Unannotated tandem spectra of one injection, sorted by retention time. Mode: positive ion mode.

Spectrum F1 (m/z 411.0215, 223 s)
165.0544|100
314.1100|56
121.0693|22
107.0081|19
227.1093|18
315.1377|18
196.0970|18
222.9266|18
175.0527|17
166.0294|17
166.0550|16
219.0066|16
211.1061|15
268.1001|15
138.0483|15
311.9096|14
112.9562|14
184.0095|14

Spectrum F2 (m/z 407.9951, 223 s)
165.0544|100
147.0557|16
246.1205|13
263.0986|12
314.1159|11
135.0482|10
150.0357|9
249.0860|9
212.8621|8
175.1290|7
383.1804|7
178.9929|7
299.3496|7
121.0759|7
287.0240|7
131.0720|6
165.0282|6
205.0828|6

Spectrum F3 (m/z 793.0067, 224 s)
165.0551|100
246.0198|68
408.1335|62
247.0172|49
166.0576|39
210.0965|34
409.1358|32
248.0205|24
221.0259|20
500.1326|19
586.0040|18
109.8598|18
208.2587|18
791.4715|18
166.0961|17
208.1065|17
699.0047|17
571.8059|16

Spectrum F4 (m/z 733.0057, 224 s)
165.0547|100
246.0193|39
166.0515|26
408.1384|23
133.9795|19
150.0320|18
264.0356|17
210.1080|17
367.9040|15
469.0775|15
651.9814|14
306.3563|13
107.9676|13
185.1019|13
491.4027|13
353.1740|12
352.2619|12
409.1518|12

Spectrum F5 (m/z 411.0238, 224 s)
165.0551|100
314.1129|65
166.0541|37
138.0538|33
263.1014|31
268.1328|30
160.1003|29
112.0949|23
246.1188|23
270.1081|23
268.1048|23
313.9447|22
323.0480|21
150.0277|21
147.0552|20
359.2631|20
269.1049|19
122.0942|19

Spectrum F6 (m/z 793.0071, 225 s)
165.0537|100
246.0206|88
408.1277|53
409.1352|43
210.0986|39
247.0194|21
200.2155|20
176.1472|19
370.0924|17
408.2024|17
142.9171|16
419.1601|16
416.1908|15
219.0627|15
167.0552|15
248.0161|15
443.1644|15
449.9821|15

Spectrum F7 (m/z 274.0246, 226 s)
119.0618|100
147.0579|89
200.1340|46
119.0839|45
146.9931|44
130.9970|43
121.0760|40
234.9504|39
112.0044|38
163.0198|35
161.0008|34
120.0533|33
175.0476|31
188.8522|31
188.9863|29
254.0042|11

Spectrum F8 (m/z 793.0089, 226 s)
165.0544|100
408.1365|31
246.0202|26
210.0984|15
409.1338|8
151.1777|8
433.1332|8
247.0143|7
603.5167|7
166.0624|7
433.1664|7
167.0621|6
348.4179|6
116.0743|6
221.0264|6
410.0344|5
649.0228|5
130.1101|5

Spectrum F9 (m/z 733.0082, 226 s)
165.0542|100
408.1342|67
246.0193|61
210.1010|20
166.0581|18
247.0244|14
455.1267|13
221.0194|11
410.0344|11
362.9395|10
163.1240|10
409.1339|9
122.9711|8
133.9129|8
201.0586|8
411.1668|8
153.9259|8
249.0360|8

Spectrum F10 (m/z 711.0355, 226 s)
165.0547|100
163.1237|54
205.0785|41
326.1311|36
387.1588|33
386.1528|24
166.0585|18
252.0287|12
388.1462|12
327.1327|11
205.0318|11
210.0926|10
328.1292|10
540.4478|10
204.8522|9
164.9983|9
160.8670|9
164.1257|8

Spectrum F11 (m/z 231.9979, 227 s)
119.0621|100
121.0772|54
152.1041|54
154.0222|53
230.0433|53
174.0642|51
184.9988|51
105.9957|50
160.0426|48
135.1409|46
203.0188|46
102.0119|44
147.0534|42
193.0245|42
172.0273|41
222.2795|41
203.0701|40
113.9676|38

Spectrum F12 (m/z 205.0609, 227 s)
118.0659|100
171.0860|61
132.0765|46
115.9991|40
146.0983|40
130.0419|37
143.0694|30
110.9745|28
117.0570|25
120.0095|18
117.0734|9
124.8619|4

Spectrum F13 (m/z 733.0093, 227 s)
165.0552|100
246.0213|47
408.1358|35
210.0979|13
409.1414|12
166.0582|11
221.0204|6
411.1684|5
248.0141|5
185.0991|4
167.0876|4
407.7440|4
239.9120|3
222.0301|3
266.0413|3
167.0623|3
446.1440|3
247.0294|3

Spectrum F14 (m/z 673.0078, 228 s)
348.1155|100
185.1033|74
210.0988|68
211.1061|34
449.1119|30
349.1208|20
566.1802|20
519.7089|18
408.0535|17
228.1482|16
321.9257|16
347.2445|16
234.9654|16
185.9884|15
245.9579|15
492.1310|15
445.1399|15
455.1400|15

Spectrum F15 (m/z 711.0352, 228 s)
165.0545|100
163.1221|39
205.0806|24
326.1311|23
188.1184|21
386.1518|18
387.1580|12
166.0591|11
250.0429|9
107.8870|7
134.8240|7
172.1028|6
314.2409|6
385.1505|6
175.0369|5
385.2246|5
524.5340|5
133.1537|5

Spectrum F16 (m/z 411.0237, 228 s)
314.1082|100
165.0551|79
138.0529|54
121.0760|29
263.0968|24
315.1155|23
367.1732|21
189.1393|21
215.0430|20
147.0542|19
175.0527|16
383.1752|14
155.0290|13
204.0208|13
211.1119|13
228.8642|12
246.1229|12
294.9103|12

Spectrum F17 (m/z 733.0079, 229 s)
165.0554|100
246.0193|84
408.1357|49
411.1650|36
538.4455|23
185.1019|21
248.0066|20
166.0552|19
410.1281|19
195.8324|19
486.5089|19
576.9574|19
245.9485|17
264.0227|17
346.1452|17
357.9062|17
578.0000|17
211.0997|17

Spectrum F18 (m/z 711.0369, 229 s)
205.0778|100
163.1224|73
165.0543|72
326.1304|66
105.0388|50
166.0521|35
639.0316|29
386.1480|27
383.1375|22
164.1246|21
110.1291|21
204.9546|20
554.0841|20
246.0203|20
434.1425|20
463.0322|20
387.1880|19
206.0844|18

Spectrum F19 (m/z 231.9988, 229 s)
121.0810|100
203.0065|100
119.0594|93
136.0121|57
147.1860|53
136.0330|51
176.0838|51
107.0514|49
177.9931|49
109.0124|48
148.0602|48
180.1076|48
215.8723|48
175.0128|47
201.0978|47
147.0563|45
161.0511|45
173.1069|45

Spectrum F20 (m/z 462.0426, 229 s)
165.0544|100
369.9836|26
284.0276|25
109.1080|24
174.0613|23
431.1426|23
198.0276|22
130.8853|21
432.1516|21
240.1063|21
205.0778|20
102.9362|19
353.9898|18
285.0818|17
150.0271|16
211.0743|16
399.1094|14
266.8080|13

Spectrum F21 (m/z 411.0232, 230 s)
314.1115|100
246.1239|58
165.0551|54
138.0511|42
268.1039|31
121.0751|27
147.0537|21
263.1040|20
171.0510|16
150.0304|14
146.0271|13
151.0309|12
189.1477|12
139.0522|12
146.9641|11
149.0732|11
206.0350|11
238.0171|11

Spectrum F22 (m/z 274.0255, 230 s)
147.0539|100
119.0608|63
148.0604|34
192.0713|23
120.0685|22
254.2516|21
223.0665|20
201.1022|20
208.0981|20
121.0749|18
202.0616|18
223.0368|17
99.9893|16
225.0805|16
216.9411|15
236.0529|15
203.1183|14
147.0910|14

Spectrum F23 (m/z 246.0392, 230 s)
119.0622|100
147.0518|98
121.0807|43
167.9765|39
202.0786|39
148.0561|37
158.0446|37
153.9555|34
157.1003|33
153.8024|32
126.9916|31
173.0887|30
244.1978|28
160.8922|27
221.0253|27
188.1359|26
158.0096|25
205.0403|23

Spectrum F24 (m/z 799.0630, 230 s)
411.1628|100
314.1113|29
263.0957|18
412.1682|17
138.0502|14
486.1144|11
594.0054|9
653.2634|9
165.0556|9
411.2443|9
428.8773|9
408.1303|8
518.8023|8
455.1263|8
449.1258|8
210.1012|7
519.9952|7
246.0232|7

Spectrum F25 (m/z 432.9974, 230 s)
285.0816|100
209.1215|71
328.6888|69
286.0770|57
287.0884|54
160.0364|53
288.1010|53
340.1129|53
230.9588|51
293.0610|49
288.0706|48
270.0691|47
370.1257|46
157.0055|45
263.0634|45
404.1674|42
311.1055|41
369.1346|40

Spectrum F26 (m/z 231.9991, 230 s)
147.0525|100
185.0042|94
132.0698|82
220.0139|79
121.0780|77
158.0121|77
207.0544|74
221.0320|71
119.0631|67
188.0489|67
193.9183|67
194.0430|65
212.0139|64
224.0366|62
124.0106|61
188.1008|61
219.0064|61
223.0426|59

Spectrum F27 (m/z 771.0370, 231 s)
165.0541|100
205.0807|51
386.1554|37
163.1205|21
411.1676|21
608.5288|17
279.1319|13
556.0447|13
182.0737|13
407.0896|13
649.0785|12
166.0565|12
655.0348|12
119.1087|11
263.0860|11
602.0897|11
474.1739|11
500.0041|11

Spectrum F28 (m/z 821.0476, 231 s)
433.1458|100
531.6419|29
288.3138|24
285.0846|23
653.2837|22
354.2898|22
456.1107|22
160.0382|20
267.0619|20
456.1420|19
241.0944|18
303.2883|18
432.7646|18
598.0821|18
434.1459|18
514.0578|18
455.1185|18
282.1827|17

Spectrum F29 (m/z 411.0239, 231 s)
165.0567|100
314.1093|98
147.0572|57
138.0517|36
296.1003|30
215.0389|29
171.0509|26
121.0724|24
205.0373|20
263.0993|20
315.1187|20
175.0511|19
246.1194|17
108.0773|16
150.0294|16
138.0087|16
122.0377|15
240.1370|15

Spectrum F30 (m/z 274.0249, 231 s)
147.0549|100
119.0608|79
121.0738|23
132.0446|22
175.0528|22
107.0020|20
120.0598|19
148.0547|16
180.9207|16
135.0553|14
246.1172|13
176.1288|12
217.0525|11
189.9258|9
228.9306|9

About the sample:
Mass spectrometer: maXis
Sample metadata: material: natural product library compound MLS000517276; method: Bruker maXis qTOF, positive ESI, C18 reversed phase LC-MS/MS; run type: standard
Dataset: NIH Natural Products Library
